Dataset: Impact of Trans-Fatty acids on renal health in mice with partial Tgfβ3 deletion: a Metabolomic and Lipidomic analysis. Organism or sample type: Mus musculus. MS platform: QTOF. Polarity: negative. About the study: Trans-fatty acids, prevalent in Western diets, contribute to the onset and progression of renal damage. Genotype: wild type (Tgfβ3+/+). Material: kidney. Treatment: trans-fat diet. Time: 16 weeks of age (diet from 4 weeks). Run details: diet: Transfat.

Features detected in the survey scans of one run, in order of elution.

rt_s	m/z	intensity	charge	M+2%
1532	160.977	2.8e3	-	-
1532	806.965	1.3e3	-	-
1532	443.830	1.1e3	-	-
1532	1006.944	9.3e2	-	-
1533	656.965	1.0e3	-	-
1534	912.935	2.2e3	-	-
1534	116.986	1.7e3	-	-
1534	178.951	1.5e3	-	-
1534	222.950	8.6e2	-	-
1534	752.962	8.5e2	-	-
1535	322.892	1.0e3	-	-
1535	1026.941	9.1e2	-	-
1535	1002.945	8.6e2	-	-
1535	604.978	8.4e2	-	-
1536	180.905	1.7e3	-	-
1536	118.980	1.3e3	-	-
1536	728.809	9.2e2	-	-
1537	950.945	2.1e3	-	-
1537	200.941	1.1e3	-	-
1537	760.960	1.0e3	-	-
1537	136.894	9.3e2	-	-
1537	702.965	8.9e2	-	-
1537	643.850	8.7e2	-	-
1537	170.943	8.6e2	-	-
1537	146.987	8.4e2	-	-
1538	254.926	1.2e3	-	-
1538	325.906	9.6e2	-	-
1540	942.945	9.9e2	-	-
1540	327.183	9.0e2	-	-
1540	305.918	8.6e2	-	-
1542	178.993	8.4e2	-	-
1544	147.940	1.1e3	-	-
1545	1024.933	1.3e3	-	-
1545	590.970	8.7e2	-	-
1546	202.940	1.8e3	-	-
1546	144.943	1.3e3	-	-
1546	254.930	1.3e3	-	-
1546	104.958	1.1e3	-	-
1546	174.908	9.4e2	-	-
1546	163.977	8.7e2	-	-
1547	931.943	1.6e3	-	-
1547	294.986	1.1e3	-	-
1548	393.172	1.9e3	-	-
1549	204.956	1.4e3	-	-
1550	373.953	1.5e3	-	-
1551	188.947	1.3e3	-	-
1551	272.960	8.3e2	-	-
1552	146.960	2.0e3	-	-
1552	430.929	9.3e2	-	-
1552	297.901	8.7e2	-	-
1554	93.035	1.2e3	-	-
1554	104.996	1.0e3	-	-
1554	820.955	8.9e2	-	-
1554	411.880	8.8e2	-	-
1555	131.996	9.9e2	-	-
1555	222.951	8.7e2	-	-
1556	981.939	1.1e3	-	-
1556	1024.941	1.1e3	-	-
1556	870.951	9.6e2	-	-
1556	376.928	9.0e2	-	-
1556	219.952	8.6e2	-	-
1556	596.976	8.6e2	-	-
1557	424.983	1.1e3	-	-
1557	236.930	8.5e2	-	-
1558	760.960	1.3e3	-	-
1558	324.886	1.3e3	-	-
1558	137.900	1.1e3	-	-
1558	488.970	1.1e3	-	-
1558	368.976	9.3e2	-	-
1558	952.948	9.3e2	-	-
1558	305.918	8.7e2	-	-
1558	240.062	8.5e2	-	-
1558	248.902	8.4e2	-	-
1559	810.955	1.0e3	-	-
1560	806.966	1.6e3	-	-
1560	422.971	1.2e3	-	-
1560	228.964	9.4e2	-	-
1562	473.285	1.4e3	-	-
1562	238.935	9.8e2	-	-
1562	199.900	9.5e2	-	-
1563	269.131	1.2e3	-	-
1563	526.976	1.0e3	-	-
1563	1046.943	9.4e2	-	-
1563	129.880	9.2e2	-	-
1564	322.896	9.1e2	-	-
1564	701.964	8.3e2	-	-
1565	99.945	1.3e3	-	-
1565	739.950	9.1e2	-	-
1566	203.941	1.2e3	-	-
1566	290.984	8.4e2	-	-
1567	136.910	2.8e3	-	-
1567	163.977	8.5e2	-	-
1568	388.874	1.4e3	-	-
1568	104.956	8.6e2	-	-
1569	134.960	9.6e2	-	-
1569	227.967	9.6e2	-	-
1571	458.000	9.3e2	-	-
1571	119.946	9.0e2	-	-
1573	204.941	2.3e3	-	-
1573	322.890	1.1e3	-	-
1574	385.980	8.5e2	-	-
1575	270.981	1.0e3	-	-
1575	296.989	9.5e2	-	-
1575	172.867	8.6e2	-	-
1576	373.954	1.4e3	-	-
1576	278.913	8.8e2	-	-
1577	180.900	1.7e3	-	-
1577	180.914	1.4e3	-	-
1577	174.997	9.8e2	-	-
1578	256.894	1.2e3	-	-
1578	322.891	9.6e2	-	-
1580	1026.941	8.4e2	-	-
1581	116.987	1.5e3	-	-
1581	180.908	1.4e3	-	-
1582	1062.924	1.2e3	-	-
1582	878.948	9.9e2	-	-
1582	728.809	9.5e2	-	-
1582	305.917	9.0e2	-	-
1582	1194.922	8.5e2	-	-
1583	946.950	1.3e3	-	-
1583	460.984	1.1e3	-	-
1583	272.960	1.1e3	-	-
1583	93.035	1.0e3	-	-
1584	656.964	9.5e2	-	-
1584	860.943	9.2e2	-	-
1584	134.960	8.9e2	-	-
1585	128.933	1.4e3	-	-
1585	976.945	1.1e3	-	-
1585	375.843	8.6e2	-	-
1586	204.956	1.3e3	-	-
1586	147.011	8.3e2	-	-
1587	732.963	9.9e2	-	-
1588	135.903	2.8e3	-	-
1588	93.909	2.3e3	-	-
1588	404.978	9.8e2	-	-
1589	996.946	1.3e3	-	-
1589	117.935	9.3e2	-	-
1589	792.857	8.6e2	-	-
1590	182.898	9.5e2	-	-
1590	368.977	9.0e2	-	-
1590	324.991	8.6e2	-	-
1590	170.871	8.5e2	-	-
1591	220.980	1.8e3	-	-
1591	379.156	9.0e2	-	-
1592	104.958	9.5e2	-	-
1593	372.975	8.3e2	-	-
1595	328.956	1.0e3	-	-
1595	532.018	9.0e2	-	-
1596	592.836	1.0e3	-	-
1598	458.001	9.6e2	-	-
1598	236.929	9.4e2	-	-
1598	356.923	8.3e2	-	-
1599	148.955	1.7e3	-	-
1599	430.929	9.2e2	-	-
1599	260.916	8.6e2	-	-
1600	178.977	8.8e2	-	-
1601	172.868	9.4e2	-	-
1602	180.900	1.8e3	-	-
1602	138.907	1.2e3	-	-
1602	248.902	8.4e2	-	-
1602	227.968	8.3e2	-	-
1603	204.943	2.2e3	-	-
1603	233.931	9.0e2	-	-
1604	93.035	1.3e3	-	-
1604	424.911	1.1e3	-	-
1604	174.908	1.0e3	-	-
1604	119.947	9.8e2	-	-
1604	1026.941	8.5e2	-	-
1605	95.952	8.8e2	-	-
1605	152.901	8.4e2	-	-
1605	294.887	8.3e2	-	-
1606	160.989	2.7e3	-	-
1606	180.907	1.5e3	-	-
1606	204.956	1.3e3	-	-
1606	371.900	1.1e3	-	-
1606	942.941	9.4e2	-	-
1607	116.987	2.0e3	-	-
1607	962.932	1.7e3	-	-
1607	322.889	1.0e3	-	-
1608	188.948	1.2e3	-	-
1608	654.977	1.1e3	-	-
1608	217.952	9.9e2	-	-
1608	701.966	9.5e2	-	-
1609	588.958	2.3e3	-	-
1609	131.970	9.1e2	-	-
1610	98.939	1.7e3	-	-
1610	488.829	9.9e2	-	-
1610	147.940	8.6e2	-	-
1611	99.945	1.3e3	-	-
1611	379.156	8.4e2	-	-
1612	154.992	1.1e3	-	-
1612	1112.920	1.1e3	-	-
1612	340.204	1.0e3	-	-
1613	117.000	2.4e3	-	-
1613	462.974	1.2e3	-	-
1613	488.970	9.4e2	-	-
1613	225.897	9.3e2	-	-
1614	143.937	1.2e3	-	-
1614	206.942	1.2e3	-	-
1614	257.920	1.1e3	-	-
1614	163.978	8.9e2	-	-
1614	682.969	8.6e2	-	-
1615	129.867	1.6e3	-	-
1615	1024.937	1.2e3	-	-
1615	566.903	9.4e2	-	-
1616	145.895	1.5e3	-	-
1616	290.936	1.3e3	-	-
1616	57.962	8.4e2	-	-
1617	204.941	2.0e3	-	-
1617	90.905	1.8e3	-	-
1617	110.981	1.7e3	-	-
1617	495.972	1.0e3	-	-
1618	180.914	1.5e3	-	-
1619	538.963	1.6e3	-	-
1619	203.941	1.2e3	-	-
1619	354.980	1.1e3	-	-
1619	170.871	1.1e3	-	-
1620	524.849	1.2e3	-	-
1620	270.978	1.0e3	-	-
1620	356.924	8.4e2	-	-
1622	174.908	8.8e2	-	-
1622	546.979	8.4e2	-	-
1623	878.948	9.9e2	-	-
1624	188.944	1.2e3	-	-
1624	240.062	1.1e3	-	-
1625	530.865	1.1e3	-	-
1626	231.931	1.3e3	-	-
1626	294.989	1.1e3	-	-
1626	262.912	8.9e2	-	-
1627	134.960	9.0e2	-	-
1628	180.900	2.0e3	-	-
1628	166.924	1.4e3	-	-
1628	596.975	9.9e2	-	-
1628	134.988	8.4e2	-	-
1629	143.937	1.1e3	-	-
1629	213.915	1.0e3	-	-
1630	89.025	9.3e2	-	-
1630	114.949	9.1e2	-	-
1631	94.920	1.3e3	-	-
1631	228.964	1.1e3	-	-
1632	266.151	1.1e3	-	-
1633	180.914	1.6e3	-	-
1633	839.943	1.1e3	-	-
1633	147.940	9.8e2	-	-
1633	163.926	9.7e2	-	-
1633	200.941	9.1e2	-	-
1633	213.015	8.8e2	-	-
1634	254.930	1.2e3	-	-
1635	372.974	9.0e2	-	-
1635	152.901	8.5e2	-	-
1636	660.965	1.1e3	-	-
1636	308.909	8.5e2	-	-
1637	802.958	1.1e3	-	-
1637	270.980	9.2e2	-	-
1637	272.959	8.5e2	-	-
1638	160.977	2.3e3	-	-
1638	95.953	9.3e2	-	-
1638	385.980	8.9e2	-	-
1638	236.929	8.8e2	-	-
1638	732.962	8.6e2	-	-
1639	1122.925	1.0e3	-	-
1639	411.880	8.6e2	-	-
1640	1006.942	8.5e2	-	-
1641	1054.954	1.0e3	-	-
1642	129.880	1.1e3	-	-
1642	203.942	1.0e3	-	-
1643	1024.934	1.1e3	-	-
1644	174.878	1.0e3	-	-
1644	1046.943	8.8e2	-	-
1645	204.956	1.5e3	-	-
1645	532.017	9.5e2	-	-
1645	93.035	9.1e2	-	-
1645	870.951	8.6e2	-	-
1646	119.946	1.0e3	-	-
1646	139.006	8.3e2	-	-
1647	789.947	9.5e2	-	-
1648	143.937	1.1e3	-	-
1648	238.934	1.0e3	-	-
1648	262.913	9.7e2	-	-
1648	942.942	9.4e2	-	-
1648	322.888	9.1e2	-	-
1649	186.934	1.9e3	-	-
1649	374.954	8.8e2	-	-
1650	163.978	8.3e2	-	-
1651	248.903	9.1e2	-	-
1651	355.028	8.9e2	-	-
1652	204.956	1.3e3	-	-
1652	178.978	9.6e2	-	-
1653	204.984	1.8e3	-	-
1653	236.928	9.5e2	-	-
1653	144.922	8.3e2	-	-
1653	222.950	8.3e2	-	-
1654	219.966	1.0e3	-	-
1654	138.907	1.0e3	-	-
1654	134.960	1.0e3	-	-
1655	188.948	1.2e3	-	-
1655	228.964	9.3e2	-	-
1655	739.948	8.7e2	-	-
1655	656.965	8.5e2	-	-
1656	131.996	8.3e2	-	-
1657	213.915	1.0e3	-	-
1657	172.867	9.9e2	-	-
1657	507.875	8.4e2	-	-
1660	163.978	9.1e2	-	-
1661	307.856	2.5e3	-	-
1661	146.961	2.1e3	-	-
1661	104.958	1.3e3	-	-
1661	1024.935	1.1e3	-	-
1661	151.896	9.3e2	-	-
1661	96.939	8.8e2	-	-
1661	770.955	8.5e2	-	-
1662	424.983	1.0e3	-	-
1662	374.956	9.1e2	-	-
1663	272.960	8.6e2	-	-
1664	170.871	9.4e2	-	-
1664	137.900	9.4e2	-	-
1664	134.988	9.1e2	-	-
1666	180.900	1.7e3	-	-
1666	180.914	1.5e3	-	-
1666	752.962	9.3e2	-	-
1666	147.011	8.5e2	-	-
1666	246.937	8.3e2	-	-
1668	368.978	9.7e2	-	-
1668	114.949	9.0e2	-	-
1669	204.941	2.1e3	-	-
1669	225.898	1.1e3	-	-
1669	820.953	8.9e2	-	-
1669	566.903	8.7e2	-	-
1670	104.958	1.0e3	-	-
1671	356.923	8.4e2	-	-
1672	732.962	8.5e2	-	-
1672	397.227	8.4e2	-	-
1673	146.961	1.9e3	-	-
1673	178.977	1.1e3	-	-
1673	297.901	9.8e2	-	-
1673	354.980	9.5e2	-	-
1674	94.921	1.6e3	-	-
1675	180.907	1.5e3	-	-
1675	262.912	8.4e2	-	-
1676	289.937	1.4e3	-	-
1676	170.871	9.1e2	-	-
1677	203.941	1.1e3	-	-
1678	131.996	8.8e2	-	-
1679	178.952	1.5e3	-	-
1679	266.152	9.8e2	-	-
1680	94.917	1.2e3	-	-
1680	640.966	1.1e3	-	-
1680	95.952	9.5e2	-	-
1681	136.922	1.1e3	-	-
1681	372.974	1.0e3	-	-
1681	324.886	1.0e3	-	-
1681	147.011	8.9e2	-	-
1681	810.960	8.5e2	-	-
1682	180.900	2.0e3	-	-
1682	180.914	1.6e3	-	-
1682	119.946	9.6e2	-	-
1683	488.830	1.0e3	-	-
1683	375.844	1.0e3	-	-
1683	178.977	9.8e2	-	-
1683	236.928	8.4e2	-	-
1683	333.937	8.3e2	-	-
1684	93.035	8.8e2	-	-
1684	248.902	8.8e2	-	-
1684	238.934	8.5e2	-	-
1685	293.987	1.0e3	-	-
1686	204.956	1.4e3	-	-
1686	1024.945	1.1e3	-	-
1688	222.950	9.1e2	-	-
1689	308.908	9.7e2	-	-
1689	134.960	9.2e2	-	-
1690	99.945	1.5e3	-	-
1691	129.976	2.7e3	-	-
1691	820.954	8.9e2	-	-
1692	180.906	1.8e3	-	-
1692	104.957	9.8e2	-	-
1692	181.992	9.2e2	-	-
1693	254.934	1.6e3	-	-
1693	492.898	8.4e2	-	-
1694	174.878	1.1e3	-	-
1694	424.983	8.9e2	-	-
1694	291.885	8.8e2	-	-
1695	188.933	1.0e3	-	-
1695	94.924	8.9e2	-	-
1695	1122.925	8.3e2	-	-
1697	238.935	9.8e2	-	-
1697	870.949	9.7e2	-	-
1698	114.949	1.1e3	-	-
1699	160.977	2.4e3	-	-
1701	178.993	9.1e2	-	-
1702	180.907	1.5e3	-	-
1702	182.898	9.3e2	-	-
1702	134.960	9.3e2	-	-
1702	375.844	8.5e2	-	-
1704	760.960	1.1e3	-	-
1704	57.962	9.0e2	-	-
1706	61.989	1.8e3	-	-
1706	1047.937	1.2e3	-	-
1707	154.992	1.2e3	-	-
1707	278.912	8.4e2	-	-
1708	294.988	1.7e3	-	-
